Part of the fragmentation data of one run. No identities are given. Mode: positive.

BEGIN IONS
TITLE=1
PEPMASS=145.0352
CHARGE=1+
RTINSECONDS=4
126.9557 3
122.0192 100
121.9661 12
118.9676 3
104.0085 4
97.0078 5
84.9598 11
END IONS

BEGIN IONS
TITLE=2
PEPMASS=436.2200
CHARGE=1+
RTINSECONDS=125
436.2167 100
420.4530 8
183.7905 11
71.9874 6
70.0653 19
END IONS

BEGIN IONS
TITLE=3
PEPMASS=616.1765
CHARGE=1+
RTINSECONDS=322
616.1769 100
558.1696 9
557.1639 52
499.1504 2
498.1495 16
485.6658 1
297.1169 1
104.0172 1
END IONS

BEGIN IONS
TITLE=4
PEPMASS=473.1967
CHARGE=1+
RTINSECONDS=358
473.1990 100
455.1889 49
337.2047 12
319.1950 42
228.9792 21
220.9878 6
210.9678 45
184.8713 5
172.9525 31
154.9416 42
136.9314 28
111.9891 5
END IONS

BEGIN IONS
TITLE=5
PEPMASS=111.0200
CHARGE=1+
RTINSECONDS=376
98.0072 6
97.0096 29
89.0020 23
88.0043 100
87.0042 27
78.9990 4
77.9990 7
70.9421 6
END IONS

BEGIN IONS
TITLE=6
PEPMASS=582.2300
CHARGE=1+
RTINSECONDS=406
573.2980 8
377.1490 8
285.9612 100
280.8198 8
241.9714 11
229.9362 30
185.9453 11
184.0734 11
159.8189 7
155.0109 24
98.9842 7
END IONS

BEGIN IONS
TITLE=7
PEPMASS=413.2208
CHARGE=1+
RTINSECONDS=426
367.2142 17
329.1988 6
314.8926 3
312.1931 6
311.1888 100
294.1837 4
293.1785 63
END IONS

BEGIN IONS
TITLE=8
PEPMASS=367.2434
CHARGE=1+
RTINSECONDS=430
367.2457 73
348.3293 8
311.1885 100
296.8188 7
293.1782 57
272.1570 8
81.9375 7
56.9653 8
END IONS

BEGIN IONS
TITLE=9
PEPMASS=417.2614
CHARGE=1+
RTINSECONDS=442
417.2610 52
361.2030 4
344.1975 14
343.1946 100
305.3224 3
283.2610 3
117.9595 3
68.0248 2
57.0191 3
56.9653 4
END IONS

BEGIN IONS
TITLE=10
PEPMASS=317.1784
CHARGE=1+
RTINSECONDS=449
317.1785 100
128.9854 1
117.9594 5
115.9638 4
110.9754 1
71.9520 1
56.9652 4
55.9127 1
END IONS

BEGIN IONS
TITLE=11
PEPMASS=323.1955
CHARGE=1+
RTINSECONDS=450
323.1956 100
319.1579 6
318.1589 3
301.1460 12
300.1493 9
299.1285 2
283.1351 2
281.1196 5
95.0853 1
92.1134 1
80.9232 1
END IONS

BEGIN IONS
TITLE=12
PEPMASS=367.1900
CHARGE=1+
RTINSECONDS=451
339.1678 10
326.1625 9
321.1566 46
303.1461 100
285.1349 27
203.0213 11
199.0267 10
189.0056 46
187.0262 15
185.0105 15
181.0521 16
177.0055 26
174.9900 52
173.0108 50
170.9951 14
158.9951 28
157.0156 10
145.0158 16
143.0000 9
131.0001 16
116.9843 18
116.9719 38
END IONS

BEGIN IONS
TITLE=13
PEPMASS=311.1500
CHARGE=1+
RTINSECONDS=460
309.1365 8
217.0370 6
213.0418 7
209.0835 9
203.0212 43
199.0262 26
195.0677 11
189.0056 100
185.0107 50
181.0521 15
174.9899 52
171.0314 9
170.9951 25
169.0159 4
167.0366 13
157.0158 17
153.0209 9
145.0159 10
143.0002 22
140.9846 10
131.0002 31
116.9845 7
END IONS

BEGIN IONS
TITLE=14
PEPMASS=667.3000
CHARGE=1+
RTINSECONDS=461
367.0724 17
311.1508 48
310.1419 17
309.1359 13
217.0372 13
213.0416 13
209.0836 11
203.0210 50
200.8833 10
199.0263 45
195.0675 15
189.0057 100
185.0107 73
181.0522 17
174.9899 50
171.0314 12
170.9953 30
167.0362 17
157.0160 12
153.0206 16
143.0001 14
130.9999 25
END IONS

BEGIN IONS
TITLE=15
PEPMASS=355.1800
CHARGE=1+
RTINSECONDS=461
331.1572 11
314.1490 26
313.1470 37
311.1327 16
219.0329 12
206.0190 12
205.0165 48
202.0245 12
201.0218 39
197.0631 11
192.9979 12
192.0033 17
191.0008 100
188.0083 13
187.0062 57
183.0474 12
176.9854 41
172.9904 28
159.0114 11
144.9954 20
132.9957 25
95.0159 13
END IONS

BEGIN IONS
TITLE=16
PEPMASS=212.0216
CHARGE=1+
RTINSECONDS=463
189.0054 100
186.9906 5
174.9897 4
171.9711 5
170.9952 33
149.0131 7
143.0003 23
140.9845 5
137.9671 5
131.0019 5
121.9568 8
119.9571 24
115.9640 5
100.8626 4
86.9708 4
69.0702 5
END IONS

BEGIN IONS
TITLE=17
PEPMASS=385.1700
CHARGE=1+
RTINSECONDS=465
385.1674 78
261.0410 8
249.0434 7
237.0417 10
223.0271 11
211.0265 35
209.0099 9
207.0314 8
199.0263 11
197.0109 10
189.0060 100
186.9903 14
185.0110 37
174.9902 31
170.9957 36
169.0158 9
167.0004 14
157.0161 12
155.0006 8
142.9998 11
140.9847 37
131.0006 12
END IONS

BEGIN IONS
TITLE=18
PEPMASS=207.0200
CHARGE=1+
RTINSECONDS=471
189.1637 7
184.0017 11
165.9911 8
156.9908 4
133.9747 24
133.1016 3
116.9725 4
115.9641 100
109.1013 3
107.0856 2
95.0858 3
END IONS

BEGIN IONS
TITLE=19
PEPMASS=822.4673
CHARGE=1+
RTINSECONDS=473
822.4636 5
444.1579 4
430.1759 14
328.2311 11
327.2266 100
325.2108 3
227.9729 2
184.0733 3
162.9072 11
88.9976 27
79.9841 2
62.9821 5
END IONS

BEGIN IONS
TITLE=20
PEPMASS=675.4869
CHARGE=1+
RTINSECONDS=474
395.2469 9
360.2212 8
340.2228 3
339.2206 59
338.2090 9
337.2050 72
322.2141 3
321.2096 50
320.1975 9
319.1943 100
END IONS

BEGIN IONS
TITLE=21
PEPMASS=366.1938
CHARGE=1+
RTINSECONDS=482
325.1656 50
325.1332 7
323.1539 7
227.0582 7
223.0986 9
217.0371 9
213.0426 9
203.0211 32
199.0262 30
189.0054 100
185.0107 63
181.0516 11
174.9903 38
170.9954 24
169.0158 6
167.0364 9
151.0053 6
130.9998 9
82.0706 5
END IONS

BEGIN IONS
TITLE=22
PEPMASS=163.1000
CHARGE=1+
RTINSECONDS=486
163.0979 55
140.9839 2
140.9725 7
131.9743 24
130.9775 5
122.0712 4
121.9567 10
113.9637 100
112.9668 19
105.0332 7
100.0245 2
90.9474 8
80.9303 5
72.9374 29
71.9405 10
71.9295 5
55.9349 3
END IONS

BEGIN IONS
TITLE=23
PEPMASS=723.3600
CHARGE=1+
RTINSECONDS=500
678.2218 9
395.1068 10
393.0846 9
339.1829 64
337.1677 11
311.0081 12
253.0723 8
223.1003 10
217.0375 9
203.0210 53
199.0265 56
195.0680 24
189.0052 100
185.0105 90
181.0522 27
174.9902 34
170.9954 29
167.0368 15
157.0161 8
153.0211 10
143.0002 24
131.0004 23
END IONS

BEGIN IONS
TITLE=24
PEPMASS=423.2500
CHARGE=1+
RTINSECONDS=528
377.2195 47
359.2090 100
341.1991 59
203.0211 31
195.0680 26
191.0214 26
189.0055 91
187.0263 28
185.0102 23
181.0522 25
177.0058 56
174.9900 90
173.0108 75
170.9952 24
167.0364 19
158.9952 43
157.0165 23
145.0156 35
143.0004 23
131.0000 22
116.9846 24
116.9718 30
END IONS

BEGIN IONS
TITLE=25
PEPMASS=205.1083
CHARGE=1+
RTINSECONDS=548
205.1077 9
187.0982 2
154.9902 10
131.9743 25
113.9637 100
72.9375 6
END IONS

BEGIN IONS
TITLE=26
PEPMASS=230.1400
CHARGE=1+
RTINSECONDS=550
230.1421 100
189.1145 9
148.0869 11
100.9492 6
57.0748 5
END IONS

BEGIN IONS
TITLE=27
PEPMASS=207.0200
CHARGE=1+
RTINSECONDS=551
184.0017 10
165.9912 7
165.1133 5
156.9911 4
148.0872 3
133.9746 24
116.9723 5
116.0528 2
115.9641 100
END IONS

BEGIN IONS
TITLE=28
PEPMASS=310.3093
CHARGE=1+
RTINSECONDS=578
310.3091 100
304.7409 4
264.9873 14
263.9956 4
246.9772 32
245.9836 8
160.9658 5
142.9545 14
END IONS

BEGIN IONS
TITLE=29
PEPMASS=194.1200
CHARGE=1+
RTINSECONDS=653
194.1172 100
135.0441 62
87.9773 7
67.9818 4
66.0720 5
58.0656 12
51.0164 4
END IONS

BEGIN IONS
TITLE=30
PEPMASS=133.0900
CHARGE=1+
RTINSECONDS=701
123.9643 39
119.9568 4
118.9674 17
117.9593 28
98.0071 28
90.0005 7
89.0597 52
89.0020 100
71.0219 3
64.9277 31
59.9307 4
END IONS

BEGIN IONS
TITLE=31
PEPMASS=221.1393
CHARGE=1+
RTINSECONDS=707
221.1424 100
204.1137 21
180.1130 14
179.1297 30
178.1344 16
176.1181 8
163.1232 7
163.0981 15
163.0861 20
162.1024 78
162.0656 6
161.1071 14
156.9697 23
153.9797 6
138.9587 8
138.1024 7
136.0868 15
124.0869 25
122.0712 6
121.0760 8
87.9771 6
59.0609 9
END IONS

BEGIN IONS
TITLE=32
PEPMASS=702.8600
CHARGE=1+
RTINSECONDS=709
456.0217 5
388.1139 5
362.9272 5
284.1853 6
226.9514 59
184.0733 100
158.9643 43
104.9430 5
90.9767 21
86.0966 6
83.0530 5
61.9573 4
END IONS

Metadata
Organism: Mus musculus
Mass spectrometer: Q Exactive
Study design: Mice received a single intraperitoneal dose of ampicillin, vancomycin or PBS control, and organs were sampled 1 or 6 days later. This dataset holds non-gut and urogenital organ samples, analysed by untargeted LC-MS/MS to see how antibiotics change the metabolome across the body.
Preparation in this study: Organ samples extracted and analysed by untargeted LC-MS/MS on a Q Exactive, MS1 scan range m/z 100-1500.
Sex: female
Material: spleen
Data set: ABX 3D Mouse Plates 22-28
